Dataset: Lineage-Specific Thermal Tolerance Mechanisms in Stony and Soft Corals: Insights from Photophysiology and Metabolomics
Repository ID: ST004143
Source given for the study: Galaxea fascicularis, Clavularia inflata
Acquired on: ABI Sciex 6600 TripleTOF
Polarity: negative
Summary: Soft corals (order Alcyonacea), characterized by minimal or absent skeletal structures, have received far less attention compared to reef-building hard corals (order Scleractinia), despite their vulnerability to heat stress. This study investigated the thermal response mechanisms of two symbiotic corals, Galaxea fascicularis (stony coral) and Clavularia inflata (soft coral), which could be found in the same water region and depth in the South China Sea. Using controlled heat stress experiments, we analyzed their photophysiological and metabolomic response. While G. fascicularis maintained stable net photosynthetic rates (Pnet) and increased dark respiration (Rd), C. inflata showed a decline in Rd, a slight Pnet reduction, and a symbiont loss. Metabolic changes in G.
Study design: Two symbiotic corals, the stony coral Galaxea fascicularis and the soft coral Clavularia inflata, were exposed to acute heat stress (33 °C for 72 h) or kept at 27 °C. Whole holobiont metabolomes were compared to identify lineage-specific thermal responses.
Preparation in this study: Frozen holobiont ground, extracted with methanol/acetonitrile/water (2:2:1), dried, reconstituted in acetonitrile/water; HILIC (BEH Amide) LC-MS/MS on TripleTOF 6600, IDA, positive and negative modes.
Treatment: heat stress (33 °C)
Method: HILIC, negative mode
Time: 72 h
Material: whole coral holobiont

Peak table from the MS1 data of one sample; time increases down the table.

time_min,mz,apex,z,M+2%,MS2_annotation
0.52,686.498,9.2e4,1,-,
0.52,457.244,7.4e4,-,-,
0.52,239.094,4.9e4,-,-,
0.52,813.598,4.6e4,1,-,
0.52,699.445,4.3e4,-,-,
0.52,230.092,4.2e4,-,-,
0.52,159.970,3.9e4,-,-,
0.53,644.490,3.8e6,1,14,
0.53,341.178,2.0e6,1,7,
0.53,275.168,1.0e6,1,-,C14H27O3S-
0.53,672.519,9.2e5,-,-,
0.53,614.442,6.0e5,1,-,
0.53,642.473,6.0e5,1,-,
0.53,670.504,4.9e5,1,-,
0.53,303.097,3.5e5,1,5,
0.53,693.472,2.6e5,-,-,
0.53,604.422,2.4e5,-,-,
0.53,605.422,2.3e5,1,-,
0.53,586.411,1.8e5,-,-,
0.53,631.435,1.8e5,-,-,
0.53,630.442,1.5e5,-,-,
0.53,628.456,1.4e5,-,-,
0.53,572.115,1.4e5,1,10,
0.53,301.215,1.4e5,-,-,
0.53,640.457,1.3e5,1,-,
0.53,612.426,1.1e5,-,-,
0.53,719.488,1.0e5,1,-,
0.53,600.426,1.0e5,-,-,
0.53,699.515,9.0e4,-,-,
0.53,664.458,9.0e4,-,-,
0.53,273.184,7.9e4,-,-,
0.53,697.502,6.7e4,-,-,
0.53,257.056,6.7e4,-,-,
0.53,255.232,6.2e4,-,-,
0.53,619.453,4.6e4,-,-,
0.53,276.086,4.5e4,1,-,
0.53,519.187,4.3e4,-,-,
0.53,339.159,4.1e4,-,-,
0.53,253.215,3.6e4,-,-,
0.53,626.444,3.6e4,-,-,
0.54,327.163,1.4e6,1,7,
0.54,1078.567,2.6e5,1,47,
0.54,1018.551,2.1e5,1,46,
0.54,392.144,2.0e5,1,-,
0.54,461.361,1.3e5,-,-,
0.54,783.317,9.6e4,-,-,
0.54,676.477,9.0e4,-,-,
0.54,588.424,7.0e4,-,-,
0.54,225.080,4.7e4,-,-,
0.54,1077.532,4.7e4,-,-,
0.54,829.593,4.1e4,1,-,
0.55,251.104,8.8e6,1,2,
0.55,753.307,6.8e6,1,11,
0.55,313.146,4.7e5,1,-,C16H25O4S-
0.55,1098.542,1.8e5,1,-,
0.55,374.958,1.0e5,1,-,
0.55,290.113,7.1e4,-,-,
0.55,250.311,4.2e4,-,-,
0.56,376.151,2.1e7,1,3,
0.56,951.543,5.9e6,1,41,
0.56,126.056,1.4e6,1,-,C6H8NO2-
0.56,950.507,8.7e5,-,-,
0.56,739.290,3.9e5,1,-,
0.56,476.072,1.8e5,-,-,
0.56,775.287,9.6e4,-,-,
0.56,65.998,6.8e4,-,-,
0.56,205.061,4.5e4,-,-,
0.57,954.538,2.0e6,1,27,
0.57,938.531,4.3e5,1,33,
0.57,927.500,4.1e5,1,69,
0.57,937.528,3.5e5,-,-,
0.57,909.533,3.4e5,1,43,
0.57,237.087,3.1e5,1,-,
0.57,586.210,1.4e5,-,-,
0.57,981.524,1.2e5,-,-,
0.57,935.534,7.9e4,-,-,
0.57,355.157,4.6e4,-,-,
0.57,196.060,4.2e4,-,-,
0.58,629.346,1.8e6,1,12,
0.58,362.135,1.2e6,1,3,
0.58,689.367,5.8e5,1,13,
0.58,611.335,3.9e5,1,-,
0.58,967.536,2.8e5,1,46,
0.58,551.313,2.8e5,1,-,
0.58,297.136,2.0e5,1,7,C12H25O6S-
0.58,966.524,1.3e5,-,-,
0.58,965.526,1.3e5,-,-,
0.58,658.468,1.3e5,1,-,
0.58,692.616,1.0e5,-,-,
0.58,630.436,9.7e4,-,-,
0.58,1024.505,9.6e4,1,40,
0.58,983.531,7.6e4,-,-,
0.58,907.520,6.1e4,1,-,
0.58,911.643,5.9e4,-,-,
0.58,692.340,5.2e4,-,-,
0.58,171.011,5.0e4,-,-,
0.58,987.510,4.2e4,1,-,
0.58,686.497,4.0e4,-,-,
0.58,612.504,3.9e4,-,-,
0.58,450.286,3.8e4,-,-,
0.58,656.449,3.5e4,-,-,
0.59,283.264,2.9e6,1,-,
0.59,417.321,1.8e6,1,-,
0.59,534.487,1.4e6,1,-,C34H64NO3-
0.59,594.508,1.4e6,1,-,C36H68NO5-
0.59,461.289,9.0e5,1,-,
0.59,597.482,6.4e5,1,15,
0.59,570.463,4.6e5,-,-,
0.59,632.453,4.4e5,1,15,
0.59,415.247,3.7e5,1,-,C25H35O5-
0.59,280.263,3.2e5,-,-,
0.59,645.339,2.4e5,1,-,
0.59,660.483,2.4e5,1,-,
0.59,228.033,1.6e5,1,-,C9H10NO4S-
0.59,428.246,1.5e5,1,-,
0.59,569.323,1.5e5,-,-,
0.59,297.137,1.4e5,1,10,C12H25O6S-
0.59,644.456,1.4e5,1,-,
0.59,661.334,1.1e5,-,-,
0.59,604.423,1.0e5,-,-,
0.59,197.118,9.7e4,-,-,
0.59,437.243,8.3e4,-,-,
0.59,616.421,7.8e4,1,-,
0.59,665.322,7.1e4,-,-,
0.59,272.077,4.4e4,-,-,
0.59,168.012,4.4e4,-,-,
0.59,422.256,4.2e4,-,-,
0.59,291.162,4.1e4,-,-,
0.59,985.526,3.7e4,-,-,
0.61,389.290,1.4e6,-,-,
0.61,273.185,3.8e5,1,-,
0.61,347.221,3.5e5,-,-,C21H31O4-
0.61,357.172,1.8e5,-,-,
0.61,61.989,1.5e5,-,-,
0.61,343.157,1.2e5,-,-,
0.61,371.188,8.2e4,-,-,
0.61,565.240,5.6e4,-,-,
0.61,646.463,4.7e4,-,-,
0.62,410.313,1.4e6,-,-,
0.62,392.145,7.1e5,1,-,
0.62,651.493,6.7e5,-,-,
0.62,236.019,1.8e5,-,-,
0.62,406.261,1.5e5,-,-,
0.62,157.014,1.4e5,-,-,
0.62,330.108,9.9e4,-,-,
0.62,267.098,8.3e4,-,-,
0.62,254.066,7.1e4,-,-,
0.62,332.160,6.6e4,-,-,
0.62,142.050,3.8e4,-,-,
0.63,555.282,2.6e6,-,-,
0.63,763.465,2.2e6,-,-,
0.63,771.514,7.4e5,-,-,
0.63,757.500,5.6e5,-,-,
0.63,865.509,3.5e5,1,-,
0.63,778.535,1.7e5,-,-,
0.63,445.184,1.1e5,1,-,
0.63,394.224,7.5e4,-,-,
0.63,877.569,6.9e4,-,-,
0.63,997.548,6.7e4,1,-,
0.63,571.277,5.1e4,-,-,
0.63,905.597,5.0e4,1,-,
0.64,303.233,1.4e7,1,-,
0.64,331.264,7.6e6,1,-,C22H35O2-
0.64,301.217,6.2e6,1,-,
0.64,255.233,5.8e6,1,7,
0.64,253.217,4.2e6,1,-,
0.64,327.233,3.6e6,1,-,
0.64,275.202,3.4e6,1,-,
0.64,227.201,2.4e6,1,-,
0.64,413.290,2.3e6,1,4,
0.64,281.248,1.5e6,1,-,
0.64,329.247,1.1e6,-,-,
0.64,279.232,1.1e6,1,-,
0.64,365.268,9.2e5,1,-,C22H37O4-
0.64,305.244,9.1e5,1,-,
0.64,277.216,7.7e5,1,-,
0.64,829.505,6.7e5,-,-,
0.64,335.222,6.5e5,1,-,C20H31O4-
0.64,855.522,6.3e5,-,-,
0.64,793.505,6.0e5,-,-,
0.64,317.211,4.8e5,1,-,
0.64,827.492,4.8e5,-,-,
0.64,225.185,4.4e5,-,-,
0.64,853.507,3.9e5,1,-,
0.64,333.205,3.7e5,1,-,C20H29O4-
0.64,363.253,3.6e5,-,-,
0.64,268.081,2.9e5,1,-,C12H14NO6-
0.64,325.201,2.8e5,-,-,C18H29O5-
0.64,345.242,2.6e5,-,-,
0.64,385.257,2.6e5,-,-,
0.64,347.257,2.5e5,-,-,
0.64,307.262,2.3e5,-,-,
0.64,319.226,2.2e5,-,-,
0.64,359.221,1.9e5,-,-,
0.64,112.040,1.8e5,-,-,
0.64,315.196,1.7e5,-,-,
0.64,307.190,1.7e5,-,-,
0.64,289.179,1.1e5,-,-,
0.64,337.235,1.1e5,-,-,
0.64,341.210,1.0e5,1,-,
0.64,1070.806,9.8e4,-,-,
0.64,349.272,9.7e4,-,-,
0.64,249.185,9.5e4,-,-,
0.64,293.247,9.0e4,-,-,
0.64,635.499,8.7e4,-,-,
0.64,361.236,8.6e4,-,-,
0.64,311.185,6.5e4,-,-,
0.64,309.278,6.4e4,-,-,
0.64,736.529,6.2e4,-,-,
0.64,222.040,6.1e4,-,-,
0.64,293.175,5.9e4,-,-,
0.64,351.214,5.2e4,-,-,
0.64,349.197,4.9e4,-,-,
0.64,774.522,4.3e4,-,-,
0.64,143.035,4.2e4,-,-,
0.64,302.270,4.1e4,-,-,
0.64,311.294,4.0e4,-,-,
0.64,379.245,3.9e4,-,-,
0.64,645.348,3.5e4,-,-,
0.65,251.200,2.4e5,-,-,
0.66,854.621,1.6e5,1,-,C46H86NO7P [M+CH3COO]-
0.67,826.591,4.7e5,1,36,C44H82NO7P [M+CH3COO]-
0.67,571.310,4.1e5,1,17,
0.67,511.289,4.0e5,-,-,
0.67,509.273,2.7e5,-,-,
0.67,824.579,2.4e5,1,-,C46H83NO9P-
0.67,569.294,2.3e5,1,-,
0.67,852.605,1.2e5,1,-,
0.67,850.591,6.5e4,1,-,
0.67,864.571,5.4e4,-,-,
0.67,537.304,3.8e4,1,-,
0.68,657.496,3.6e5,1,12,
0.68,957.555,1.7e5,1,30,
0.68,1017.575,1.0e5,1,32,
0.68,991.560,9.0e4,1,47,
0.68,671.510,4.9e4,1,-,
0.68,842.587,4.3e4,-,-,
0.68,1020.559,3.7e4,1,30,
0.68,955.539,3.7e4,1,-,
0.69,931.540,1.5e5,1,-,
0.69,832.575,5.8e4,1,33,
0.69,840.574,4.0e4,-,-,
0.69,280.263,3.9e4,-,-,
0.69,994.538,3.5e4,1,41,
0.70,829.578,1.1e5,1,25,
0.70,574.284,9.6e4,1,16,
0.70,858.604,6.5e4,1,72,
0.70,814.551,4.5e4,-,-,
0.70,802.555,4.5e4,1,67,
0.70,812.554,4.5e4,-,-,
0.70,810.639,3.9e4,1,9,
0.70,782.610,3.7e4,1,-,
0.70,800.555,3.7e4,-,-,
0.70,857.605,3.5e4,-,-,
0.71,362.135,1.7e5,1,-,
0.71,512.292,1.2e5,1,11,
0.71,726.547,4.9e4,1,11,
0.71,813.549,4.5e4,-,-,
0.72,228.033,3.8e4,1,-,C9H10NO4S-
0.74,547.263,8.8e4,1,35,
0.74,297.137,4.0e4,1,-,C12H25O6S-
0.75,545.249,4.7e4,1,-,
0.75,644.454,3.9e4,1,32,
0.76,409.310,3.7e5,1,7,C28H41O2-
0.76,61.989,1.7e5,-,-,
0.76,286.989,5.1e4,1,11,
0.77,660.485,7.8e4,1,11,
0.77,407.294,5.3e4,1,-,
0.78,632.453,1.5e5,1,14,
0.79,331.264,5.1e6,1,6,C22H35O2-
0.79,371.188,5.8e4,1,-,
0.79,343.157,4.8e4,1,6,
0.79,604.421,4.6e4,-,-,
0.80,303.233,9.3e6,1,-,
0.80,329.247,6.7e5,1,-,
0.80,305.245,6.5e5,1,-,
0.80,259.242,1.4e5,1,-,
0.80,428.245,9.5e4,1,-,
0.80,309.278,5.6e4,1,-,
0.80,311.294,4.6e4,1,-,
0.80,210.022,3.8e4,1,-,C9H8NO3S-
0.80,302.271,3.6e4,-,-,
0.81,307.263,1.9e5,1,-,
0.81,293.247,9.8e4,1,-,
0.81,349.273,6.7e4,1,-,
0.82,301.217,4.1e6,1,-,
0.82,327.233,2.3e6,1,-,
0.82,281.248,1.3e6,1,-,
0.82,283.262,1.2e6,1,-,
0.82,279.233,9.6e5,1,-,
0.82,277.216,5.5e5,1,-,
0.82,357.172,7.2e4,1,5,
0.82,258.231,5.1e4,-,-,
0.83,255.233,6.3e6,1,-,
0.83,253.217,4.5e6,1,-,
0.83,275.202,3.0e6,1,-,
0.83,392.144,1.6e5,1,-,
0.83,406.261,6.4e4,-,-,
0.83,231.211,4.8e4,-,-,
0.84,251.201,3.2e5,1,-,
0.84,249.185,8.0e4,-,-,
0.84,254.067,7.9e4,1,-,
0.85,227.202,4.1e6,1,2,
0.85,225.186,7.7e5,1,-,
0.85,345.242,1.3e5,1,-,
0.85,827.418,6.7e4,-,-,
0.85,901.439,5.0e4,1,103,
0.86,849.407,1.9e6,1,67,
0.86,875.422,1.4e6,1,70,
0.86,847.398,8.0e5,1,-,
0.86,873.413,5.6e5,1,-,
0.86,829.501,1.5e5,-,-,
0.86,831.470,1.3e5,1,49,
0.86,317.211,1.3e5,1,-,C20H29O3-
0.86,825.406,1.2e5,1,-,
0.86,807.459,1.0e5,1,64,
0.86,855.515,9.4e4,1,-,
0.86,827.484,9.2e4,1,-,
0.86,855.446,8.7e4,1,-,
0.86,805.451,7.2e4,-,-,
0.86,828.425,6.4e4,-,-,
0.86,769.486,5.0e4,1,-,
0.86,349.236,4.1e4,1,-,
0.86,858.493,3.9e4,1,-,
0.86,767.471,3.8e4,1,-,
0.86,795.499,3.7e4,-,-,
0.87,273.185,1.3e5,1,-,
0.87,199.170,1.0e5,-,-,
0.87,823.393,6.0e4,1,-,
0.87,341.210,4.6e4,1,-,
0.87,781.436,3.8e4,-,-,
0.87,336.006,3.8e4,-,-,
0.87,338.005,3.7e4,1,-,
0.89,325.201,1.9e5,1,-,C18H29O5-
0.89,456.074,4.0e4,1,88,
0.90,80.917,1.3e6,-,-,
0.90,78.919,1.2e6,-,-,
0.90,413.290,1.1e6,1,4,
0.90,591.207,2.8e5,1,-,
0.90,589.198,1.4e5,1,-,
0.90,848.498,5.7e4,-,-,
0.90,495.212,5.6e4,1,-,
0.90,493.214,5.0e4,1,-,
0.91,315.195,4.0e4,-,-,
0.92,347.257,6.5e4,1,-,
0.93,846.493,6.6e4,1,-,
0.96,385.257,2.1e5,1,3,
0.97,363.252,1.1e5,1,-,C22H35O4-
0.99,685.198,1.2e5,1,107,
1.00,1037.476,6.1e4,1,100,
1.01,593.212,1.9e5,1,13,
1.01,319.226,1.6e5,1,3,
1.01,1011.461,4.6e4,1,108,
1.02,289.180,8.0e4,1,-,
1.04,365.268,4.0e5,1,4,C22H37O4-
1.04,228.026,1.2e5,-,-,
1.04,229.019,1.2e5,1,-,
1.04,317.211,9.9e4,1,-,C20H29O3-
1.04,865.510,7.3e4,1,20,
1.04,359.221,6.4e4,1,-,
1.04,347.257,6.1e4,1,-,
1.06,826.590,3.7e4,1,45,C46H85NO9P-
1.07,227.023,1.5e6,-,-,
1.09,245.033,4.4e4,1,5,
1.09,116.929,4.0e4,-,-,
1.14,335.222,4.1e5,1,-,
1.14,249.974,4.1e4,-,-,
1.17,813.480,1.0e5,1,30,
1.17,337.235,5.9e4,1,-,
1.18,248.974,1.4e6,-,-,
1.18,333.206,1.8e5,1,-,
1.18,239.049,6.2e4,-,-,
1.19,311.186,1.3e5,1,4,C17H27O5-
1.20,61.989,2.1e5,-,-,
1.20,771.515,9.5e4,-,-,
1.21,196.061,1.2e5,1,2,C9H10NO4-
1.21,377.244,6.6e4,1,-,
1.21,791.495,5.9e4,1,-,
1.21,769.497,3.8e4,-,-,
1.23,793.511,1.9e5,1,18,
1.23,240.051,1.4e5,1,24,
1.25,199.133,5.1e4,1,-,
1.27,765.481,1.0e6,1,14,
1.27,763.466,8.0e5,1,-,
1.27,757.500,8.8e4,1,16,
1.27,291.195,4.0e4,1,-,
1.27,761.448,3.8e4,1,-,
1.28,125.035,5.3e4,1,-,C5H5N2O2-
1.30,365.195,4.0e4,-,-,
1.32,737.449,5.7e4,1,-,
1.34,161.045,9.0e4,-,-,C6H9O5-
1.38,750.550,4.8e5,1,19,
1.38,813.545,1.5e5,1,19,
1.38,810.570,6.2e4,-,-,
1.38,811.561,5.2e4,-,-,
1.39,786.525,1.1e5,1,50,
1.39,341.084,4.4e4,1,12,C11H21N2O6S2-
1.43,736.535,2.1e5,1,17,
1.43,748.532,1.1e5,1,-,
1.43,799.529,7.9e4,1,17,
